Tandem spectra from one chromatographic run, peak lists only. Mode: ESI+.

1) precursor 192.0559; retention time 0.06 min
- > 40 %: 151.0292	169.0397
- 10–40 %: 149.0136	153.0275	167.0242
- ≤ 10 %: 87.0917	107.9598	128.0194	171.0379	179.0355

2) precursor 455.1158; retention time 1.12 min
- > 40 %: 455.1159
- 10–40 %: 70.0654
- ≤ 10 %: 84.0809	110.0715	116.0706	122.8873	213.1235	335.0730	335.2880	352.1992

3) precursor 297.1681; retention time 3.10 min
- > 40 %: 297.1674
- 10–40 %: 87.0439	91.8906
- ≤ 10 %: 70.0656	81.0700	84.0808	107.0855	138.0916	214.9177	263.1637

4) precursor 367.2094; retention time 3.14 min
- > 40 %: 367.2089
- ≤ 10 %: 84.0810	86.0964	93.0698	105.0701	119.0857	123.0807	301.8074	349.1995	351.2152

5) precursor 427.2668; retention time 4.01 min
- > 40 %: 427.2668
- 10–40 %: 81.0700	107.0856	121.1015	355.2628
- ≤ 10 %: 91.8903	95.0855	133.1015	151.0755	173.1329

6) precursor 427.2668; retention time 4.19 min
- > 40 %: 427.2669
- ≤ 10 %: 81.0700	91.8916	95.0854	107.0855	109.1015	119.0854	121.1015	123.0806	131.0858

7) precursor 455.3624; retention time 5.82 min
- > 40 %: 455.3633
- 10–40 %: 89.0599	90.9767
- ≤ 10 %: 69.0702	71.0859	92.0220	95.0858	103.0393	107.0858	255.9534

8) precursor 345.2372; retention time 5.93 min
- > 40 %: 345.2375
- ≤ 10 %: 119.0857

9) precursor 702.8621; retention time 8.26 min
- > 40 %: 90.9766	158.9641	226.9514
- 10–40 %: 362.9263
- ≤ 10 %: 193.9050	227.9554	229.0881	242.9254	294.9391	622.9116

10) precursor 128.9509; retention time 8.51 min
- > 40 %: 87.0040	113.9638
- 10–40 %: 77.9989
- ≤ 10 %: 77.0013	84.0808	86.0064	88.9525	96.0093	111.9684	112.9668

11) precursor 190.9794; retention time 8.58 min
- > 40 %: 105.9631	128.0195
- 10–40 %: 107.9599	110.0089	121.9663	123.9646	149.9530
- ≤ 10 %: 100.0244	146.0300	148.9771

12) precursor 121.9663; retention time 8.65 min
- > 40 %: 70.0129	79.0180
- 10–40 %: 56.9652	62.9294	88.0232	121.9663
- ≤ 10 %: 61.0077	100.0243	103.9556	105.0700

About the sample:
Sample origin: Homo sapiens
MS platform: Q Exactive
Preparation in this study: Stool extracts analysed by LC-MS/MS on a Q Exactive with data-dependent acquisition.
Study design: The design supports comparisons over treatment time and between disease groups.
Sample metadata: time: week 6; clinical group: Crohn's disease; material: feces
Title: Untargeted Metabolomics Samples UCSD
